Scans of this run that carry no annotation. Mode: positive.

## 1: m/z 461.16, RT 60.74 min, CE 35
323.19,100%
291.14,5%
443.26,4%

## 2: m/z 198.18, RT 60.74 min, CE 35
82.94,100%
96.91,96%
106.92,76%
120.91,57%
68.89,55%
180.11,47%
94.92,42%
80.85,42%
110.89,41%
92.94,38%
113.93,33%
128.06,32%
100.01,26%
152.02,22%

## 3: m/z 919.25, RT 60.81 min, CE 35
287.02,100%

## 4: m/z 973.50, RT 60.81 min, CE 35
947.51,100%
809.44,96%
911.61,95%
551.02,65%
489.35,58%
671.35,53%
925.20,53%
849.43,43%
954.80,25%
556.47,22%
588.32,16%

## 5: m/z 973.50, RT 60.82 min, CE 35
944.22,100%
501.12,50%
838.04,26%
571.39,16%

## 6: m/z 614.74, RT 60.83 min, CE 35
467.24,100%
568.48,55%
549.34,50%
596.06,45%
597.08,43%
486.21,41%
443.08,30%
491.80,29%
423.21,28%
473.92,28%
500.48,23%
572.17,23%
555.77,22%
438.17,19%

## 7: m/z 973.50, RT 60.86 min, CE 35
805.06,100%
634.69,35%
812.15,33%

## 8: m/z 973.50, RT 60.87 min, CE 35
957.32,100%
599.99,81%
956.30,75%
902.95,62%
937.69,60%
928.16,29%
888.69,18%

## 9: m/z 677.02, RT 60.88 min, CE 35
616.11,100%
596.62,94%
659.29,89%
635.97,88%
581.19,77%
649.11,76%
630.95,74%
493.56,73%
377.06,72%
474.75,71%
537.39,62%
337.15,59%
543.43,55%
583.40,55%

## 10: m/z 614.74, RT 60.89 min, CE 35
596.82,100%
595.82,99%
467.27,72%
540.10,60%
485.14,48%
336.26,48%
568.41,42%
468.27,41%
245.04,39%
307.22,37%
474.36,31%
581.23,30%
493.14,29%
179.30,28%

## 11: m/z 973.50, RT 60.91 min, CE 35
717.64,100%
955.34,80%

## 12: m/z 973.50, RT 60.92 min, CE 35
830.60,100%
956.51,91%
831.92,63%
849.38,58%
812.24,35%

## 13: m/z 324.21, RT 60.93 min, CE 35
268.16,100%
212.10,3%

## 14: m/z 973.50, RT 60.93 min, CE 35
842.29,100%
647.18,85%
641.40,67%
928.99,43%
678.75,43%
888.70,38%
865.25,36%
846.03,36%
876.94,25%
957.92,21%
813.54,13%
922.33,11%

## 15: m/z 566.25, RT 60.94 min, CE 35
548.16,100%
419.26,39%
437.20,26%
473.17,16%
530.26,7%
420.15,5%
445.31,5%
549.04,4%
455.22,4%
401.24,4%
316.23,3%
502.85,3%
370.35,3%
275.21,3%

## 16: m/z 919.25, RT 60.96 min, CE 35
287.02,100%
288.15,32%

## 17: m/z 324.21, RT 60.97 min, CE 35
268.14,100%
212.08,3%

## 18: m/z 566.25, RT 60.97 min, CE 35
548.22,100%
419.27,41%
437.32,12%
473.26,11%
370.19,6%
445.16,6%
275.09,4%
455.13,3%
530.26,3%

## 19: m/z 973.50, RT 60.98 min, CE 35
347.24,100%
476.46,60%
619.03,60%
802.13,45%
939.42,41%
946.15,31%
843.31,31%
503.30,27%

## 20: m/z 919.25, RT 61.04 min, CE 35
287.05,100%
288.14,34%

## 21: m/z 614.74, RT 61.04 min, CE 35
596.37,100%
570.21,34%
485.12,25%
467.27,24%
597.37,15%
554.35,11%
581.69,11%
453.38,10%
406.36,9%
430.09,9%
190.97,8%
577.96,8%
369.22,8%
534.49,7%

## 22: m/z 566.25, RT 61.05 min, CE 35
548.21,100%
419.26,48%
437.20,14%
473.11,12%
530.10,8%
491.33,7%
370.25,5%
502.50,4%
549.10,4%
341.42,4%
401.25,4%
445.37,3%

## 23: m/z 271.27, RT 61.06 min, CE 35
240.19,100%
254.28,25%
253.05,10%

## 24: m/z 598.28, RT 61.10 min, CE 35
469.25,100%
566.16,68%
437.26,62%
580.23,45%
523.36,24%
419.30,20%
451.21,20%
291.24,15%
548.35,14%
491.36,9%
364.93,7%
366.31,7%
311.14,7%
401.18,7%

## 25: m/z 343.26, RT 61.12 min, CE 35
325.22,100%
307.25,4%

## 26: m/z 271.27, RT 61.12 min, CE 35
240.18,100%
253.11,26%
254.24,19%

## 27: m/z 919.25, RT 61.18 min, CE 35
287.12,100%

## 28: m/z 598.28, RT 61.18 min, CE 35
469.16,100%
566.14,91%
580.19,75%
437.17,72%
419.17,39%
548.33,31%
523.31,28%
451.22,23%
491.34,21%
291.12,14%
311.04,11%
269.12,7%
316.17,6%
259.24,5%

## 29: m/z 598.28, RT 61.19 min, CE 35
470.25,100%
567.11,91%
438.31,79%
581.16,71%
469.33,35%
524.32,32%
549.26,27%
437.42,24%
452.15,21%
420.35,19%
492.27,18%
268.50,13%
291.24,13%
532.45,9%

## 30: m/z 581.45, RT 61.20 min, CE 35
287.05,100%
333.08,18%
288.12,9%
563.18,4%

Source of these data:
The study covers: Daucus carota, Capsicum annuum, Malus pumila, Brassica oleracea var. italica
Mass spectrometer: LTQ-FT (Thermo Fisher Scientific)
Sample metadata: isolate: KDRI2022_SE62_KP004; tissue: root; organism: Daucus carota
Dataset: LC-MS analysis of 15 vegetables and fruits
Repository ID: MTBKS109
